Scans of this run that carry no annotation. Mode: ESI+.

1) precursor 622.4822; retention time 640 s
111.0390 47
145.1018 43
199.0688 46
201.1069 43
297.2767 45
334.1313 51
337.8595 49
352.9004 61
353.0761 44
353.1060 45
374.0390 44
394.4356 51
420.8755 53
451.2031 48
498.9016 46
574.3600 49
588.5885 50
590.2941 49
619.3919 55
619.4506 45
620.4379 100
620.8908 56

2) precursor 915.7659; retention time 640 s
158.9600 13
212.9142 11
226.9481 37
243.9431 12
244.9200 11
304.9847 11
368.9643 14
415.1686 13
433.9547 11
441.3030 17
442.3049 11
460.8287 13
469.3636 100
470.3687 37
471.3764 12
495.2697 11
498.9193 13
501.3911 22
512.7856 12
593.4702 12
677.9763 14
843.5070 12

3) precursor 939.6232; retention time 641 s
158.9648 39
226.9500 100
227.9544 37
228.9531 36
264.1834 53
320.8747 72
351.0074 42
392.8719 39
415.1737 69
416.1689 46
430.9208 58
443.3325 41
472.2349 56
498.9003 50
522.6021 55
523.5994 49
642.4272 65
661.3995 82
661.4465 38
662.4168 82
935.6365 60
936.6586 41

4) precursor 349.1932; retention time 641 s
158.9648 36
191.9978 41
271.0690 37
272.9793 56
345.1780 42
347.1107 64
347.1688 100
347.2537 36

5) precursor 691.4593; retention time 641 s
205.0869 76
226.9469 28
233.0800 64
251.0891 100
252.0932 27
271.0805 26
274.0918 21
290.1518 23
307.1481 21
325.1601 31
334.1712 21
362.9384 22
407.1743 36
420.8899 20
467.1989 21
469.9258 21
519.2890 29
526.8418 21
631.4110 47
632.4174 25
688.4762 30
689.4805 38

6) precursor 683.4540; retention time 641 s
189.0941 44
205.0830 45
226.9489 100
245.0632 58
251.0908 48
263.2365 47
264.2513 45
274.1281 48
311.2987 55
331.0317 47
345.0116 44
362.9169 49
379.9276 53
416.2582 52
419.2452 51
441.2900 79
446.8635 49
491.4130 52
597.3452 46
613.3438 76
670.7016 53
680.0004 45

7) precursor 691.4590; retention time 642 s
165.1232 24
169.0513 22
177.1652 23
205.0841 47
223.0959 27
226.9523 31
250.1520 25
251.0916 93
257.0992 24
269.1027 61
270.0020 21
271.0786 47
273.1504 23
323.1890 24
519.2872 53
520.2921 30
631.4169 100
632.4230 23
633.4250 27
688.4738 84
689.4727 58
689.5240 24

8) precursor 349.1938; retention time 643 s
95.0840 98
108.0521 100
265.0673 84
290.2401 70
306.1536 80
347.1428 66
347.1801 64
347.2548 60
347.3074 74

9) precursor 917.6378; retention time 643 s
219.1709 27
362.9252 15
415.1751 47
416.1741 54
471.2337 100
472.2377 15
527.2974 84
528.3051 15
529.2994 16
563.2269 18
564.2318 16
619.2753 20
675.3538 23
693.3605 44
694.3553 15
732.4151 15
749.4237 70
750.4200 43
751.4342 20
789.9829 30
805.4750 26
806.4797 20

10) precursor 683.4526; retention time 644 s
128.9485 44
158.9725 49
199.0970 43
226.9491 100
265.1386 43
270.9742 50
283.2544 46
324.8047 43
325.0594 47
334.2370 44
339.9773 48
379.9124 52
430.9115 52
479.2996 51
481.8692 49
484.2881 44
576.3413 44
610.4818 47
613.3429 46
625.2029 43
667.4231 46
681.3755 66

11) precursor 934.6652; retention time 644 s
149.0624 50
226.9488 84
227.9546 46
256.9716 50
283.2644 48
307.1469 45
311.3020 56
362.9276 51
441.2947 100
471.2355 53
472.2370 68
499.9113 80
504.9118 46
515.3985 56
528.3036 61
551.7557 46
563.8350 57
579.1348 47
583.3731 50
750.4343 48
780.8370 46
902.9667 49

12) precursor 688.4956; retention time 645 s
129.9856 36
131.0861 31
147.0791 26
158.9650 48
205.0839 43
216.0357 27
223.0939 30
226.9512 53
233.0832 68
241.1321 27
251.0878 100
261.1292 26
269.0997 52
271.0818 61
273.1736 28
294.2445 29
307.1623 28
398.9346 30
576.3446 27
631.4152 28
685.4468 36
686.4557 53

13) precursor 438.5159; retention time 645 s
134.1042 53
136.0470 59
161.0898 74
162.0942 53
179.1176 51
185.0821 72
242.2891 56
253.8676 63
256.2959 53
353.1662 100
355.1774 69
369.1634 54
371.1544 60
371.2196 54
397.1838 76
407.8923 54
423.4520 56
436.2341 65
436.4960 60

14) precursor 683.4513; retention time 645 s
226.9522 70
243.9433 97
246.1021 71
250.8799 62
251.0974 84
262.9495 67
263.1432 62
265.1064 62
267.1940 65
283.2679 62
287.1868 90
290.1454 73
311.1501 62
325.1632 100
325.2175 70
390.8632 73
398.8792 64
527.7977 76
602.3907 65
613.3373 64
681.3760 65
681.4188 73

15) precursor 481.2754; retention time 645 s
122.0974 5
137.1355 6
149.0236 5
173.0388 5
226.2572 6
226.9533 6
230.9300 5
237.2265 5
238.9738 5
265.9658 6
291.2991 6
307.1854 6
315.1472 5
415.1875 5
430.9133 5
441.2967 100
442.3026 29
442.3694 10
443.3062 6
459.3154 6
479.2617 5
479.3434 7

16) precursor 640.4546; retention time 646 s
158.9612 34
187.0284 31
226.9575 87
227.9517 31
261.1326 30
265.9607 54
268.9633 30
283.2626 100
288.9263 36
311.1360 35
312.0248 39
319.2303 43
349.2688 35
369.1978 33
371.1609 30
397.2869 43
404.9154 30
434.2993 30
505.9233 31
637.4490 31
637.8812 37
638.4358 60

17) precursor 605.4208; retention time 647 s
86.1173 21
132.9910 24
150.1299 20
151.0723 26
163.8956 20
191.1057 24
200.9534 33
207.0679 31
208.0667 21
225.0753 100
226.9546 59
243.9402 22
265.9559 20
268.9666 23
337.9549 20
433.2487 31
494.2717 23
535.2719 20
570.3279 24
573.3499 20
603.4390 20
603.5071 33

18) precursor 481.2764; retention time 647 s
149.0285 6
169.0540 5
184.8926 5
209.0409 5
216.9289 6
221.1377 6
226.9583 5
233.2220 6
266.9827 5
270.1462 7
296.1115 6
309.2083 6
345.2376 5
389.2321 7
434.3449 6
441.2980 100
442.3021 26
442.7886 5
445.0696 5
465.0298 5
479.2558 6
479.2998 5

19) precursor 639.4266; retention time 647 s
158.9627 43
206.0820 40
208.1097 60
214.1532 43
226.9511 100
240.9994 41
270.9809 46
274.1468 45
284.2685 41
294.9449 45
301.2154 46
311.3064 54
359.0058 54
401.9575 57
434.9465 48
436.0263 42
469.9264 54
510.2791 44
530.8333 49
553.3653 43
635.1800 41
637.3909 47

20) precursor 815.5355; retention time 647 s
111.0517 59
150.1311 58
163.0356 55
226.9502 91
242.9324 53
265.9587 100
270.9711 88
302.9933 55
305.1205 55
370.2145 54
371.1775 68
394.3017 60
401.1440 62
406.9684 59
438.4941 54
547.4823 54
563.5093 61
599.8487 54
605.3956 55
812.8459 55
813.0104 53
813.9527 55

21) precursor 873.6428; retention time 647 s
158.9616 13
226.9505 40
265.9610 19
295.9369 8
315.1543 9
359.2208 10
430.9238 8
438.5013 20
441.2972 100
442.3003 20
455.3124 49
456.3165 37
456.3671 8
457.2678 13
457.3265 11
482.3458 10
533.2667 11
566.8936 12
576.2556 8
593.2764 9
672.7761 8
871.5676 17

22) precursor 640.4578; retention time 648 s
158.9609 47
165.0154 39
214.1561 63
226.9516 44
283.2598 51
311.9218 39
362.9305 100
368.1469 40
372.9009 40
434.8260 39
506.9577 42
556.2902 44
565.2774 40
566.0773 45
567.3754 77
569.3143 88
570.3106 93
575.8146 40
637.4288 46
638.4826 55
638.6117 61
638.7509 42

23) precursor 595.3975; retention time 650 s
129.9857 66
133.0898 76
158.9616 95
173.0836 61
184.8914 75
207.0660 58
216.9231 57
226.9539 78
257.0771 80
268.3045 59
326.8778 59
362.9297 83
374.9060 58
457.8421 93
482.7524 57
525.2905 97
535.3640 67
538.6153 58
564.8566 59
592.3687 63
593.3874 100
593.4688 72

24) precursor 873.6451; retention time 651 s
226.9529 30
265.9579 20
430.9122 9
438.5010 16
439.4978 12
441.2962 76
442.3004 19
443.3050 10
455.3127 100
456.3198 17
457.2681 12
457.3210 14
469.9307 9
471.1006 10
498.8975 15
566.8849 10
592.2592 22
593.2756 16
594.2744 13
595.2806 10
605.3997 14
871.5628 9

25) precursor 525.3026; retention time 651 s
129.9947 28
130.9905 24
161.0545 28
184.8879 29
189.0834 27
199.1027 31
271.0792 27
372.3862 24
388.8468 27
393.2052 25
430.9051 27
455.3153 100
456.3219 41
456.3756 23
457.2918 26
522.2982 26
522.5560 60
522.5989 85
523.3920 30
523.4252 24
523.5572 27
523.6033 44

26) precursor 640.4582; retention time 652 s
179.1123 41
221.1199 42
243.9432 61
265.9787 48
282.3240 43
294.9345 43
301.7128 45
362.9403 38
369.1709 37
371.1505 43
441.2953 38
513.3539 41
529.3348 50
552.7379 48
569.3242 100
586.3025 38
597.5987 38
637.4068 41
637.4922 41
637.9514 57
638.4075 48
638.4551 39

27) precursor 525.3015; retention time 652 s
161.0620 18
184.8870 31
186.8841 21
225.0751 24
232.1351 27
259.1072 19
265.9527 23
317.1144 20
320.8727 23
363.1768 19
397.3066 23
411.2027 24
455.2664 24
455.3102 100
455.8866 25
456.3112 47
480.3502 25
480.9785 29
522.5549 31
522.5930 72
523.5545 24
523.6003 86

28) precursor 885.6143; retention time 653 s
226.9537 21
252.0980 11
252.8981 15
362.9493 11
371.1620 10
437.1780 9
455.3134 100
456.3176 48
462.4282 9
469.2534 12
471.2972 16
533.2488 11
548.3019 12
560.2352 12
569.3206 10
605.4080 10
606.2893 11
607.2946 34
608.2937 25
803.0536 9
881.7673 14
882.6642 9

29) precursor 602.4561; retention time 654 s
158.9619 41
161.0607 33
173.0780 31
179.0678 79
197.0842 20
207.0650 66
208.0649 50
225.0762 100
226.9529 69
281.1422 24
321.1304 29
376.1766 39
378.1811 22
411.2711 35
430.9120 24
433.2592 51
490.3162 31
493.2845 27
545.3763 50
546.3895 26
600.3381 26
600.4203 86

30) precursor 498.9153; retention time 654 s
158.9652 18
158.9910 10
161.0192 8
184.8852 17
224.9780 8
226.9517 79
252.8772 8
294.9427 22
311.1222 8
320.8646 8
362.9277 19
426.2827 7
430.9343 8
455.3121 100
456.3138 38
457.1245 9
457.3165 18
463.2862 10
471.9651 8
476.9676 8
496.3570 18
496.8143 8

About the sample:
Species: Cyanobacteria
Acquired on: maXis
Preparation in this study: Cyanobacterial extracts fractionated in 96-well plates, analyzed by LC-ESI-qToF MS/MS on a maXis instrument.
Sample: method: LC-ESI-qToF MS/MS, maXis
Project: Cyanobacteria
Accession: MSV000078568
